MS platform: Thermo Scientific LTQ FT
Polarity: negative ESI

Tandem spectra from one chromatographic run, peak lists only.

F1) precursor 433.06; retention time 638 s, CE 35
abundant [> 20 %]	400.89
less abundant [5–20 %]	368.88 401.89

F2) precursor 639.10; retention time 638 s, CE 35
abundant [> 20 %]	368.93 400.69 432.92
less abundant [5–20 %]	432.10 472.87 591.57 606.65
low abundance [≤ 5 %]	497.00 592.53 599.94 605.48 620.74

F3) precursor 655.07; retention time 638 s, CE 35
abundant [> 20 %]	416.88 448.83
less abundant [5–20 %]	384.72

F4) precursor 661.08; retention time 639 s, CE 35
abundant [> 20 %]	454.94
less abundant [5–20 %]	422.84 599.26
low abundance [≤ 5 %]	600.25

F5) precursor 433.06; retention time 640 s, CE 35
abundant [> 20 %]	400.87
less abundant [5–20 %]	368.86 401.88

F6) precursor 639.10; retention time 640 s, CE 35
abundant [> 20 %]	368.95 400.82 432.94 591.83
less abundant [5–20 %]	400.08 432.17 606.93 619.88
low abundance [≤ 5 %]	472.82 592.64 606.03

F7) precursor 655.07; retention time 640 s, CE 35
abundant [> 20 %]	416.75 448.83
less abundant [5–20 %]	384.88

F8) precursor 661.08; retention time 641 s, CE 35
abundant [> 20 %]	454.84
less abundant [5–20 %]	422.97 599.31
low abundance [≤ 5 %]	600.33

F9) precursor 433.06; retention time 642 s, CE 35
abundant [> 20 %]	400.82
less abundant [5–20 %]	368.94 401.97
low abundance [≤ 5 %]	204.82

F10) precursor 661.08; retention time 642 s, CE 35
abundant [> 20 %]	454.87
less abundant [5–20 %]	422.82 599.29
low abundance [≤ 5 %]	600.40

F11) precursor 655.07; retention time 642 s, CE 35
abundant [> 20 %]	416.81 448.83
less abundant [5–20 %]	384.85

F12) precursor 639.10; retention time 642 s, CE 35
abundant [> 20 %]	368.96 400.82 431.93 432.88 591.79
less abundant [5–20 %]	592.78 606.81
low abundance [≤ 5 %]	191.13 282.88 466.86 472.56 477.00 566.89 595.98 605.09 621.40 622.95

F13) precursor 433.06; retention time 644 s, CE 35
abundant [> 20 %]	400.83
less abundant [5–20 %]	204.97 368.89 401.92

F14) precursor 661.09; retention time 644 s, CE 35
abundant [> 20 %]	454.92 599.30
less abundant [5–20 %]	422.83 600.30

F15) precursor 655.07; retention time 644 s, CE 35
abundant [> 20 %]	416.83 448.83
low abundance [≤ 5 %]	298.92 330.80 384.74

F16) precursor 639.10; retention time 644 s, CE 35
abundant [> 20 %]	400.75 432.09 432.88 591.80
less abundant [5–20 %]	314.78 368.91 472.92 521.05 531.97 592.79 606.69
low abundance [≤ 5 %]	283.00 425.69 449.74 464.32 562.87 593.49 619.51 622.58

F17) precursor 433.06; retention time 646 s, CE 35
abundant [> 20 %]	205.09 400.87
less abundant [5–20 %]	368.94 401.89
low abundance [≤ 5 %]	172.97 226.83

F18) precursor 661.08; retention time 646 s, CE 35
abundant [> 20 %]	454.86 599.34
less abundant [5–20 %]	422.98 600.36
low abundance [≤ 5 %]	433.02

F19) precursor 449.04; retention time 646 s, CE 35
abundant [> 20 %]	204.94 416.67
less abundant [5–20 %]	173.03 330.92 417.81
low abundance [≤ 5 %]	206.02 384.80

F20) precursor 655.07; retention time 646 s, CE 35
abundant [> 20 %]	448.79
less abundant [5–20 %]	212.97 298.84 330.77 416.80 449.78

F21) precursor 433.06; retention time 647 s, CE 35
abundant [> 20 %]	204.91 400.83
less abundant [5–20 %]	172.99 206.01 401.91
low abundance [≤ 5 %]	226.92 368.93

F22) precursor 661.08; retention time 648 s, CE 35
abundant [> 20 %]	454.85 599.31
less abundant [5–20 %]	432.97 600.31
low abundance [≤ 5 %]	422.92 601.39

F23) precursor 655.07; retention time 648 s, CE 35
abundant [> 20 %]	330.85 448.80
less abundant [5–20 %]	212.93 298.89 416.91 449.79

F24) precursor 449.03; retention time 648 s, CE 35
abundant [> 20 %]	205.00 416.83
less abundant [5–20 %]	206.02 330.77
low abundance [≤ 5 %]	172.96 416.20

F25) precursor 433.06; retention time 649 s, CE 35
abundant [> 20 %]	204.93 400.88
less abundant [5–20 %]	172.99 206.02 401.96
low abundance [≤ 5 %]	226.97 414.92

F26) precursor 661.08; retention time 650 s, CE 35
abundant [> 20 %]	454.90 599.27
less abundant [5–20 %]	433.00 600.31

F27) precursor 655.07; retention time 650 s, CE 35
abundant [> 20 %]	330.81 448.86
less abundant [5–20 %]	213.00 416.77 449.78
low abundance [≤ 5 %]	298.93

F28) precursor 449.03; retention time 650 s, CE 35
abundant [> 20 %]	204.97 416.84
less abundant [5–20 %]	205.97 330.76
low abundance [≤ 5 %]	172.94 212.91

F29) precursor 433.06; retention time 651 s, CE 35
abundant [> 20 %]	204.97 400.85
less abundant [5–20 %]	172.92 206.09 401.98
low abundance [≤ 5 %]	226.96

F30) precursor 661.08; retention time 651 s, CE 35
abundant [> 20 %]	454.90
less abundant [5–20 %]	432.89 599.30 600.28

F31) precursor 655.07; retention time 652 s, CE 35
abundant [> 20 %]	330.82 448.80
less abundant [5–20 %]	212.83 416.84 449.86

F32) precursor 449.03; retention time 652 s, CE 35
abundant [> 20 %]	204.93
less abundant [5–20 %]	173.07 205.95 212.96 330.82 416.76

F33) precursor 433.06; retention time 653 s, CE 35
abundant [> 20 %]	204.93 400.90
less abundant [5–20 %]	172.95 205.95 415.00
low abundance [≤ 5 %]	370.97 401.98

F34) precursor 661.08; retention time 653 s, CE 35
abundant [> 20 %]	454.86 599.25
less abundant [5–20 %]	433.01 600.26

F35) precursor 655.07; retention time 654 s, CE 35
abundant [> 20 %]	212.90 330.75 448.78
less abundant [5–20 %]	449.90
low abundance [≤ 5 %]	416.89

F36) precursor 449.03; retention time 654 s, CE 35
abundant [> 20 %]	204.99
less abundant [5–20 %]	205.95 212.94 330.84 416.77
low abundance [≤ 5 %]	172.93

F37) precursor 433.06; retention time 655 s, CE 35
abundant [> 20 %]	204.98 400.88
less abundant [5–20 %]	172.93 206.00
low abundance [≤ 5 %]	402.06 415.03

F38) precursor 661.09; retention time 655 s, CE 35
abundant [> 20 %]	454.90 599.33
less abundant [5–20 %]	433.11 600.31
low abundance [≤ 5 %]	601.39

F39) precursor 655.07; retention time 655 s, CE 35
abundant [> 20 %]	212.90 330.79 448.88
less abundant [5–20 %]	450.01
low abundance [≤ 5 %]	416.90

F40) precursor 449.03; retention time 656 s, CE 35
abundant [> 20 %]	205.00
less abundant [5–20 %]	205.95 212.93 330.69 416.84
low abundance [≤ 5 %]	173.02

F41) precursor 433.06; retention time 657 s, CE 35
abundant [> 20 %]	205.01 400.92
less abundant [5–20 %]	172.94 206.04 401.98
low abundance [≤ 5 %]	415.05

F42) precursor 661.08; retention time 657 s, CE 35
abundant [> 20 %]	454.89 599.25
less abundant [5–20 %]	433.02 600.28 601.34

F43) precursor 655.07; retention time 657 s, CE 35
abundant [> 20 %]	330.82 448.86
less abundant [5–20 %]	212.94 449.94
low abundance [≤ 5 %]	256.72 416.86

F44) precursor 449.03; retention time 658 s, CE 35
abundant [> 20 %]	205.00
less abundant [5–20 %]	206.01 330.74 416.79
low abundance [≤ 5 %]	172.93 212.95 390.92

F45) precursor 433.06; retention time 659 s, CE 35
abundant [> 20 %]	204.95 400.91
less abundant [5–20 %]	173.00 206.03 401.93
low abundance [≤ 5 %]	370.93 415.04

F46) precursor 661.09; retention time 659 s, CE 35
abundant [> 20 %]	454.94 599.31 600.35
less abundant [5–20 %]	432.89 601.35

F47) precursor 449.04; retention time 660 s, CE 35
abundant [> 20 %]	205.02 416.88
less abundant [5–20 %]	172.96 206.05 330.81 416.12
low abundance [≤ 5 %]	212.85 402.12 402.98 414.86 417.97

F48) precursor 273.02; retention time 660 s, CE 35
abundant [> 20 %]	204.96
less abundant [5–20 %]	205.96 240.92

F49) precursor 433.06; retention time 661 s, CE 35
abundant [> 20 %]	204.98 400.88
less abundant [5–20 %]	172.89 206.07 401.99 415.03
low abundance [≤ 5 %]	226.81

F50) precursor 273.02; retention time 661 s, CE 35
abundant [> 20 %]	204.89
less abundant [5–20 %]	205.91 240.88
low abundance [≤ 5 %]	227.02

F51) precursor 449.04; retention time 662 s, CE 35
abundant [> 20 %]	205.01 416.86
less abundant [5–20 %]	206.03 330.73 402.05 403.17 416.14 417.85
low abundance [≤ 5 %]	172.96 380.84 390.98 404.13

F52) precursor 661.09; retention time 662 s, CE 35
abundant [> 20 %]	455.03 599.26 600.31
less abundant [5–20 %]	601.29

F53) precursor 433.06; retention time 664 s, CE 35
abundant [> 20 %]	204.94 400.87
less abundant [5–20 %]	173.01 191.03 205.99 347.69 348.75 401.96 414.90
low abundance [≤ 5 %]	227.00 364.78 371.01 386.72

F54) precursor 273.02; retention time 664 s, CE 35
abundant [> 20 %]	204.91
less abundant [5–20 %]	205.87 240.92
low abundance [≤ 5 %]	226.78

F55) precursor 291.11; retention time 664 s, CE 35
abundant [> 20 %]	160.87 178.94 222.91
less abundant [5–20 %]	88.90 100.97 112.95 118.89 130.82 143.01 179.95 205.09 205.94 221.87 245.85 246.98
low abundance [≤ 5 %]	148.93 162.86 199.91 207.04 220.97 244.94 257.79

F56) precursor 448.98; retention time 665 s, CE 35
abundant [> 20 %]	205.02 401.91 416.87
less abundant [5–20 %]	206.01 330.81 380.73 390.98 402.97 414.85 415.82 417.88 447.11
low abundance [≤ 5 %]	143.13 172.95 379.93 384.75 403.96 405.06 405.81 431.84

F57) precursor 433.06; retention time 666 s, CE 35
abundant [> 20 %]	204.98 347.80 400.88
less abundant [5–20 %]	172.92 190.96 206.05 206.97 304.07 348.87 349.95 364.78 386.82 401.98 415.06
low abundance [≤ 5 %]	226.97 365.89 368.84 385.60 388.03

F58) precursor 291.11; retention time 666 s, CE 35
abundant [> 20 %]	160.88 178.88 221.80 222.89
less abundant [5–20 %]	88.94 101.02 112.94 118.91 143.00 180.05 204.98 206.03 232.78 244.92 245.86 246.83
low abundance [≤ 5 %]	199.80 201.73 206.98 223.89 248.67 258.08

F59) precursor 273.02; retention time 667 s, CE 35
abundant [> 20 %]	204.91
less abundant [5–20 %]	205.93 240.89
low abundance [≤ 5 %]	226.78

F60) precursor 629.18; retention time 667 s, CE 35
abundant [> 20 %]	513.17 514.10 515.05
less abundant [5–20 %]	393.18 494.97 610.99
low abundance [≤ 5 %]	243.03 508.99 545.52 581.53 583.28

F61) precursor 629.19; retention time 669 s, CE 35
abundant [> 20 %]	513.10 514.09 515.10 611.04
less abundant [5–20 %]	393.16 582.84 583.84 611.94
low abundance [≤ 5 %]	449.16 466.99 495.10 508.99 544.62

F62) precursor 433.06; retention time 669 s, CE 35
abundant [> 20 %]	190.94 205.03 347.81 348.89 364.83 400.97
less abundant [5–20 %]	206.94 304.11 349.83 365.81 385.88 386.94 388.76 389.71 400.36 401.88 415.05
low abundance [≤ 5 %]	206.09 226.86 346.02 368.78 387.91

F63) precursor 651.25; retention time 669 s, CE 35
abundant [> 20 %]	443.21 599.29 600.24 604.68
less abundant [5–20 %]	470.78 582.71 601.08 603.92 605.96 632.98
low abundance [≤ 5 %]	561.89 594.01 613.81
